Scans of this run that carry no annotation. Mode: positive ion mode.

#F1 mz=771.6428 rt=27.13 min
mz:195.037 ab:123
mz:227.255 ab:111
mz:255.224 ab:103
mz:381.025 ab:96
mz:407.352 ab:147
mz:441.347 ab:102
mz:486.435 ab:83
mz:487.389 ab:87
mz:488.422 ab:136
mz:505.418 ab:123
mz:577.487 ab:95
mz:581.059 ab:121
mz:599.706 ab:175
mz:600.724 ab:166
mz:617.541 ab:95
mz:655.437 ab:101
mz:659.617 ab:478
mz:667.527 ab:81
mz:673.711 ab:81
mz:683.561 ab:112
mz:697.739 ab:135
mz:711.658 ab:534
mz:713.053 ab:155
mz:713.760 ab:225
mz:715.509 ab:80
mz:727.719 ab:78
mz:729.608 ab:171
mz:735.530 ab:132
mz:736.574 ab:1000
mz:737.593 ab:182
mz:739.506 ab:87
mz:740.621 ab:104
mz:741.725 ab:81
mz:753.570 ab:994
mz:754.628 ab:532
mz:762.740 ab:160

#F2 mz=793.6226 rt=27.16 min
mz:266.227 ab:122
mz:408.260 ab:1000
mz:423.460 ab:94
mz:485.467 ab:78
mz:509.433 ab:79
mz:566.446 ab:103
mz:577.471 ab:85
mz:594.490 ab:78
mz:599.680 ab:92
mz:606.508 ab:216
mz:607.690 ab:114
mz:608.842 ab:394
mz:618.615 ab:89
mz:619.682 ab:88
mz:621.453 ab:137
mz:635.620 ab:76
mz:663.553 ab:144
mz:681.749 ab:104
mz:705.533 ab:88
mz:707.783 ab:92
mz:717.688 ab:127
mz:719.659 ab:146
mz:721.436 ab:96
mz:722.308 ab:122
mz:733.028 ab:94
mz:733.801 ab:429
mz:734.680 ab:126
mz:735.710 ab:301
mz:736.959 ab:92
mz:746.198 ab:117
mz:757.959 ab:95
mz:758.723 ab:106
mz:775.065 ab:90
mz:775.889 ab:916
mz:776.805 ab:587
mz:784.867 ab:144

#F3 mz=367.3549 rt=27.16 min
mz:95.085 ab:508
mz:97.100 ab:457
mz:99.080 ab:114
mz:107.085 ab:117
mz:109.101 ab:891
mz:111.116 ab:417
mz:113.096 ab:62
mz:114.091 ab:59
mz:121.100 ab:106
mz:123.116 ab:1000
mz:125.132 ab:185
mz:127.111 ab:104
mz:135.117 ab:140
mz:137.132 ab:501
mz:139.111 ab:58
mz:141.126 ab:65
mz:149.058 ab:66
mz:149.132 ab:245
mz:151.148 ab:453
mz:154.122 ab:58
mz:163.147 ab:159
mz:165.163 ab:236
mz:177.162 ab:81
mz:179.179 ab:64
mz:181.157 ab:53
mz:191.178 ab:203
mz:205.193 ab:77
mz:225.221 ab:71
mz:255.250 ab:52
mz:310.307 ab:85
mz:311.164 ab:53
mz:311.202 ab:57
mz:322.309 ab:148
mz:325.364 ab:123
mz:349.309 ab:67
mz:349.346 ab:71

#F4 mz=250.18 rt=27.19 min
mz:109.038 ab:198
mz:110.132 ab:181
mz:136.181 ab:48
mz:161.076 ab:52
mz:162.177 ab:316
mz:163.034 ab:59
mz:163.971 ab:49
mz:166.088 ab:113
mz:177.181 ab:326
mz:179.194 ab:94
mz:180.211 ab:194
mz:190.079 ab:54
mz:194.170 ab:173
mz:206.186 ab:113
mz:207.191 ab:88
mz:221.239 ab:58
mz:222.197 ab:268
mz:232.243 ab:1000
mz:233.111 ab:170

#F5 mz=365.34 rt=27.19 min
mz:95.085 ab:346
mz:97.100 ab:142
mz:99.080 ab:134
mz:107.085 ab:63
mz:109.101 ab:683
mz:111.080 ab:63
mz:111.116 ab:199
mz:121.101 ab:159
mz:123.116 ab:1000
mz:125.095 ab:62
mz:125.132 ab:94
mz:127.111 ab:91
mz:135.116 ab:121
mz:137.095 ab:65
mz:137.132 ab:316
mz:139.111 ab:81
mz:149.132 ab:149
mz:151.147 ab:336
mz:153.127 ab:71
mz:163.148 ab:133
mz:165.127 ab:62
mz:165.163 ab:275
mz:177.163 ab:91
mz:179.142 ab:58
mz:179.179 ab:58
mz:191.179 ab:138
mz:205.194 ab:99
mz:207.209 ab:67
mz:229.105 ab:59
mz:245.101 ab:69
mz:297.168 ab:69
mz:307.298 ab:523
mz:309.184 ab:169
mz:323.329 ab:425
mz:329.319 ab:98
mz:347.327 ab:362

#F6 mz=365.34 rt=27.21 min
mz:109.076 ab:92
mz:123.096 ab:147
mz:137.086 ab:50
mz:151.095 ab:74
mz:165.124 ab:96
mz:191.194 ab:48
mz:205.251 ab:62
mz:207.208 ab:44
mz:297.157 ab:99
mz:307.291 ab:255
mz:309.244 ab:101
mz:323.348 ab:41
mz:329.331 ab:115
mz:347.320 ab:1000
mz:348.333 ab:46

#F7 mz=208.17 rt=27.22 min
mz:163.116 ab:48
mz:173.095 ab:303
mz:180.194 ab:436
mz:191.115 ab:1000

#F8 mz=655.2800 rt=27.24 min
mz:599.273 ab:49
mz:637.684 ab:188
mz:638.296 ab:1000

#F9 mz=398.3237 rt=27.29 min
mz:183.192 ab:61
mz:381.279 ab:1000

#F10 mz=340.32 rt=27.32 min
mz:95.085 ab:95
mz:97.100 ab:148
mz:102.091 ab:88
mz:109.101 ab:141
mz:110.909 ab:44
mz:111.116 ab:112
mz:116.856 ab:44
mz:123.116 ab:70
mz:130.870 ab:43
mz:130.991 ab:55
mz:137.133 ab:62
mz:159.060 ab:44
mz:178.196 ab:42
mz:254.283 ab:89
mz:270.278 ab:74
mz:276.041 ab:117
mz:281.284 ab:75
mz:282.277 ab:77
mz:283.263 ab:118
mz:294.313 ab:65
mz:295.297 ab:189
mz:298.309 ab:1000
mz:299.315 ab:46
mz:312.324 ab:92
mz:322.309 ab:708

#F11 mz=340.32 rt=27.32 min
mz:228.191 ab:23
mz:282.327 ab:59
mz:283.218 ab:52
mz:284.189 ab:30
mz:298.276 ab:211
mz:304.321 ab:55
mz:322.291 ab:551
mz:323.257 ab:82
mz:340.317 ab:1000

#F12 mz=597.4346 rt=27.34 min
mz:313.221 ab:48
mz:369.208 ab:45
mz:393.425 ab:51
mz:439.465 ab:44
mz:465.408 ab:48
mz:495.458 ab:70
mz:509.520 ab:103
mz:512.421 ab:103
mz:513.384 ab:131
mz:523.441 ab:150
mz:537.479 ab:282
mz:539.530 ab:129
mz:540.739 ab:82
mz:541.395 ab:143
mz:552.531 ab:50
mz:579.438 ab:749
mz:580.452 ab:1000
mz:588.347 ab:52
mz:589.214 ab:40

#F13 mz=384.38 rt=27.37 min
mz:284.326 ab:56
mz:356.407 ab:67
mz:366.382 ab:1000
mz:367.384 ab:138

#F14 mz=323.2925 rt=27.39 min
mz:95.085 ab:490
mz:97.100 ab:254
mz:109.064 ab:120
mz:109.101 ab:821
mz:111.080 ab:152
mz:111.116 ab:238
mz:113.059 ab:947
mz:121.100 ab:115
mz:123.080 ab:347
mz:123.116 ab:798
mz:127.075 ab:339
mz:135.116 ab:113
mz:137.095 ab:396
mz:137.132 ab:674
mz:141.090 ab:281
mz:149.132 ab:115
mz:151.111 ab:252
mz:151.147 ab:562
mz:155.106 ab:328
mz:165.127 ab:233
mz:165.163 ab:290
mz:169.122 ab:205
mz:179.142 ab:292
mz:179.179 ab:188
mz:183.137 ab:207
mz:193.158 ab:186
mz:193.194 ab:213
mz:197.153 ab:160
mz:207.174 ab:120
mz:211.169 ab:131
mz:221.189 ab:167
mz:239.200 ab:126
mz:277.287 ab:270
mz:287.272 ab:139
mz:305.282 ab:456
mz:323.291 ab:1000

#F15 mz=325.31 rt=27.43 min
mz:95.085 ab:735
mz:97.100 ab:519
mz:99.080 ab:194
mz:107.085 ab:212
mz:109.101 ab:1000
mz:111.080 ab:181
mz:111.116 ab:478
mz:113.095 ab:84
mz:115.075 ab:128
mz:121.101 ab:388
mz:123.116 ab:893
mz:125.096 ab:229
mz:125.132 ab:174
mz:127.111 ab:87
mz:129.091 ab:307
mz:135.080 ab:227
mz:135.117 ab:240
mz:137.132 ab:441
mz:139.111 ab:253
mz:149.132 ab:444
mz:151.148 ab:326
mz:153.127 ab:155
mz:157.122 ab:189
mz:163.147 ab:250
mz:165.163 ab:189
mz:171.137 ab:103
mz:177.163 ab:117
mz:179.179 ab:88
mz:181.159 ab:105
mz:191.179 ab:138
mz:193.195 ab:92
mz:249.257 ab:94
mz:282.313 ab:118
mz:289.288 ab:211
mz:293.293 ab:101
mz:307.297 ab:346

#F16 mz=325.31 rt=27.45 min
mz:95.114 ab:47
mz:97.107 ab:54
mz:109.110 ab:59
mz:111.132 ab:80
mz:123.113 ab:172
mz:125.134 ab:58
mz:137.124 ab:155
mz:139.115 ab:42
mz:149.141 ab:62
mz:151.194 ab:46
mz:157.151 ab:46
mz:163.157 ab:58
mz:165.169 ab:76
mz:179.176 ab:44
mz:181.196 ab:68
mz:191.209 ab:66
mz:205.218 ab:63
mz:227.224 ab:44
mz:241.239 ab:46
mz:249.256 ab:68
mz:255.262 ab:50
mz:269.265 ab:72
mz:283.233 ab:80
mz:289.313 ab:302
mz:307.332 ab:1000
mz:308.339 ab:65

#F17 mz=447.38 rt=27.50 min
mz:85.116 ab:91
mz:123.091 ab:49
mz:141.109 ab:319
mz:149.088 ab:40
mz:227.224 ab:43
mz:279.152 ab:41
mz:289.113 ab:279
mz:307.191 ab:105
mz:363.408 ab:51
mz:387.306 ab:62
mz:389.380 ab:103
mz:391.143 ab:416
mz:405.449 ab:46
mz:411.315 ab:71
mz:429.410 ab:1000
mz:430.318 ab:131
mz:431.110 ab:123

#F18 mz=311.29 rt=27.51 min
mz:95.117 ab:77
mz:111.134 ab:68
mz:121.156 ab:41
mz:125.129 ab:69
mz:137.149 ab:67
mz:149.194 ab:60
mz:165.205 ab:85
mz:167.165 ab:122
mz:185.236 ab:48
mz:195.181 ab:45
mz:199.215 ab:54
mz:205.217 ab:44
mz:227.248 ab:44
mz:251.293 ab:41
mz:253.320 ab:79
mz:255.227 ab:101
mz:265.284 ab:56
mz:275.311 ab:303
mz:276.329 ab:56
mz:279.323 ab:99
mz:293.292 ab:1000

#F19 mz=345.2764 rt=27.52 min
mz:149.059 ab:23
mz:173.095 ab:45
mz:201.127 ab:406
mz:219.137 ab:41
mz:289.098 ab:31
mz:345.277 ab:1000

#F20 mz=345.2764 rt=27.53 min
mz:149.094 ab:62
mz:177.192 ab:44
mz:201.147 ab:1000
mz:205.082 ab:49
mz:219.160 ab:121
mz:233.248 ab:53
mz:261.286 ab:63
mz:289.118 ab:117
mz:327.266 ab:268

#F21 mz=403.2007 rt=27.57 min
mz:217.178 ab:85
mz:291.139 ab:52
mz:347.178 ab:1000
mz:384.453 ab:102
mz:385.369 ab:375

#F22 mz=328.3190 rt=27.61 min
mz:95.085 ab:82
mz:97.100 ab:56
mz:109.101 ab:75
mz:123.116 ab:49
mz:267.267 ab:55
mz:298.309 ab:34
mz:310.309 ab:284
mz:311.293 ab:810
mz:328.320 ab:1000

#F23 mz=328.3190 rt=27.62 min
mz:310.351 ab:257
mz:311.300 ab:1000

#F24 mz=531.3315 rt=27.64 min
mz:140.106 ab:260
mz:204.101 ab:65
mz:250.176 ab:57
mz:265.176 ab:146
mz:309.161 ab:59
mz:377.300 ab:190
mz:404.275 ab:99
mz:419.186 ab:42
mz:419.298 ab:1000
mz:446.359 ab:93
mz:473.393 ab:54
mz:475.258 ab:293

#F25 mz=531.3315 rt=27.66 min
mz:377.377 ab:49
mz:419.314 ab:1000
mz:446.352 ab:107
mz:473.405 ab:81
mz:475.272 ab:479
mz:513.487 ab:336
mz:514.416 ab:57

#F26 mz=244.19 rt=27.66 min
mz:93.069 ab:49
mz:95.085 ab:123
mz:97.064 ab:55
mz:97.100 ab:262
mz:107.085 ab:111
mz:111.080 ab:78
mz:111.116 ab:65
mz:121.101 ab:180
mz:125.096 ab:51
mz:163.147 ab:1000
mz:181.158 ab:874
mz:198.184 ab:137
mz:227.163 ab:290
mz:244.190 ab:53

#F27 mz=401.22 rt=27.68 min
mz:311.293 ab:208
mz:312.297 ab:58
mz:345.160 ab:136
mz:401.222 ab:1000

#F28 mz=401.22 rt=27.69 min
mz:289.074 ab:45
mz:311.300 ab:945
mz:312.287 ab:306
mz:345.158 ab:1000
mz:345.976 ab:52
mz:382.394 ab:68
mz:383.321 ab:263
mz:384.392 ab:43

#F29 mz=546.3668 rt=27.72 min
mz:269.307 ab:79
mz:307.297 ab:48
mz:391.391 ab:431
mz:417.229 ab:69
mz:420.396 ab:49
mz:427.307 ab:41
mz:433.532 ab:49
mz:434.456 ab:102
mz:459.362 ab:228
mz:469.464 ab:54
mz:473.442 ab:57
mz:474.572 ab:44
mz:483.301 ab:46
mz:486.447 ab:77
mz:487.448 ab:168
mz:488.484 ab:130
mz:490.044 ab:151
mz:500.552 ab:73
mz:501.434 ab:78
mz:510.669 ab:109
mz:511.431 ab:157
mz:527.501 ab:276
mz:528.440 ab:1000
mz:529.386 ab:837
mz:530.240 ab:53

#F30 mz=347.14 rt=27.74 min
mz:123.158 ab:50
mz:165.205 ab:50
mz:202.107 ab:64
mz:263.250 ab:51
mz:291.074 ab:1000
mz:329.311 ab:204

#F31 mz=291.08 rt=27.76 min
mz:121.143 ab:45
mz:135.126 ab:49
mz:147.147 ab:43
mz:149.185 ab:83
mz:151.155 ab:249
mz:153.200 ab:81
mz:163.198 ab:82
mz:165.154 ab:230
mz:175.218 ab:89
mz:177.197 ab:58
mz:179.219 ab:105
mz:207.237 ab:170
mz:221.213 ab:79
mz:233.292 ab:82
mz:245.164 ab:85
mz:263.030 ab:104
mz:273.268 ab:1000

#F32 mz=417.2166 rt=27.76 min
mz:263.045 ab:94
mz:305.092 ab:325
mz:305.128 ab:128
mz:307.108 ab:59
mz:319.107 ab:124
mz:361.158 ab:1000
mz:363.170 ab:72
mz:417.217 ab:576

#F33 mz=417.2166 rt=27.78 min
mz:361.197 ab:1000
mz:363.186 ab:55
mz:399.372 ab:93

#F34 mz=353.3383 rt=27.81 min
mz:95.085 ab:560
mz:97.100 ab:500
mz:107.085 ab:123
mz:109.100 ab:1000
mz:111.116 ab:485
mz:121.100 ab:238
mz:123.116 ab:827
mz:125.096 ab:72
mz:125.132 ab:156
mz:127.111 ab:95
mz:135.116 ab:249
mz:137.132 ab:372
mz:139.112 ab:81
mz:147.115 ab:53
mz:149.059 ab:81
mz:149.132 ab:333
mz:151.147 ab:482
mz:155.117 ab:76
mz:163.147 ab:160
mz:165.030 ab:297
mz:165.163 ab:278
mz:167.142 ab:83
mz:177.163 ab:152
mz:179.179 ab:68
mz:191.178 ab:288
mz:193.193 ab:116
mz:205.195 ab:58
mz:211.206 ab:88
mz:225.220 ab:53
mz:267.266 ab:71
mz:293.282 ab:55
mz:297.167 ab:53
mz:307.298 ab:70
mz:317.320 ab:59
mz:335.291 ab:174
mz:335.331 ab:120

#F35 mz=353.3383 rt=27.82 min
mz:95.126 ab:76
mz:109.109 ab:100
mz:123.127 ab:136
mz:125.116 ab:51
mz:137.128 ab:96
mz:149.138 ab:60
mz:151.157 ab:131
mz:165.144 ab:91
mz:167.138 ab:41
mz:193.191 ab:79
mz:207.253 ab:44
mz:209.187 ab:42
mz:225.272 ab:44
mz:233.262 ab:76
mz:239.228 ab:50
mz:293.322 ab:70
mz:297.231 ab:41
mz:307.351 ab:43
mz:335.339 ab:1000
mz:336.366 ab:60
mz:353.335 ab:480

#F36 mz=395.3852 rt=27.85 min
mz:95.085 ab:431
mz:97.101 ab:492
mz:99.091 ab:64
mz:109.101 ab:1000
mz:111.116 ab:593
mz:121.100 ab:46
mz:123.116 ab:679
mz:125.132 ab:231
mz:127.111 ab:136
mz:135.116 ab:81
mz:137.132 ab:484
mz:139.147 ab:60
mz:140.143 ab:80
mz:149.132 ab:243
mz:151.147 ab:608
mz:163.147 ab:75
mz:165.163 ab:230
mz:167.142 ab:43
mz:177.163 ab:87
mz:179.179 ab:101
mz:191.179 ab:224
mz:193.194 ab:118
mz:205.195 ab:40
mz:207.210 ab:41
mz:233.226 ab:87
mz:235.241 ab:42
mz:339.246 ab:47
mz:349.345 ab:67
mz:377.341 ab:105
mz:395.388 ab:144

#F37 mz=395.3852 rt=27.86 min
mz:95.115 ab:274
mz:97.136 ab:269
mz:99.120 ab:58
mz:109.138 ab:615
mz:123.153 ab:523
mz:125.129 ab:354
mz:127.122 ab:120
mz:137.152 ab:345
mz:139.138 ab:147
mz:149.141 ab:84
mz:151.179 ab:634
mz:153.136 ab:83
mz:163.197 ab:59
mz:165.193 ab:396
mz:179.207 ab:267
mz:191.173 ab:235
mz:193.205 ab:459
mz:205.201 ab:56
mz:207.225 ab:138
mz:219.275 ab:43
mz:221.224 ab:101
mz:233.235 ab:245
mz:251.274 ab:62
mz:275.299 ab:78
mz:289.293 ab:65
mz:293.328 ab:48
mz:317.338 ab:69
mz:333.355 ab:90
mz:335.279 ab:86
mz:339.272 ab:217
mz:349.410 ab:126
mz:351.393 ab:126
mz:359.395 ab:509
mz:377.409 ab:1000
mz:378.409 ab:58

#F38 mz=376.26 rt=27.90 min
mz:109.105 ab:42
mz:110.019 ab:72
mz:193.123 ab:42
mz:208.152 ab:50
mz:222.251 ab:66
mz:235.222 ab:60
mz:236.182 ab:519
mz:246.190 ab:46
mz:250.165 ab:936
mz:264.173 ab:58
mz:292.348 ab:76
mz:293.254 ab:181
mz:294.196 ab:43
mz:302.284 ab:90
mz:306.306 ab:43
mz:316.314 ab:43
mz:318.351 ab:42
mz:320.312 ab:70
mz:341.254 ab:58
mz:348.180 ab:72
mz:357.330 ab:114
mz:358.378 ab:1000
mz:359.214 ab:374

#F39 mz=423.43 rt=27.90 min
mz:109.100 ab:52
mz:123.116 ab:317
mz:140.143 ab:866
mz:284.293 ab:52
mz:350.340 ab:179
mz:405.371 ab:72
mz:406.403 ab:144
mz:423.429 ab:1000

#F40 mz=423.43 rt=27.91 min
mz:123.126 ab:99
mz:140.117 ab:285
mz:349.399 ab:54
mz:350.402 ab:253
mz:367.264 ab:78
mz:387.378 ab:103
mz:405.394 ab:1000
mz:406.441 ab:565

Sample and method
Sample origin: Homo sapiens
Mass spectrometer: LTQ Orbitrap Velos
Run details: time: 48 h; treatment: icMERS-CoV infection; material: primary human microvascular endothelial cells; extract: MPLEx chloroform phase (lipids); method: lipidomics, positive mode, HSS T3 column, LTQ Orbitrap Velos
Study: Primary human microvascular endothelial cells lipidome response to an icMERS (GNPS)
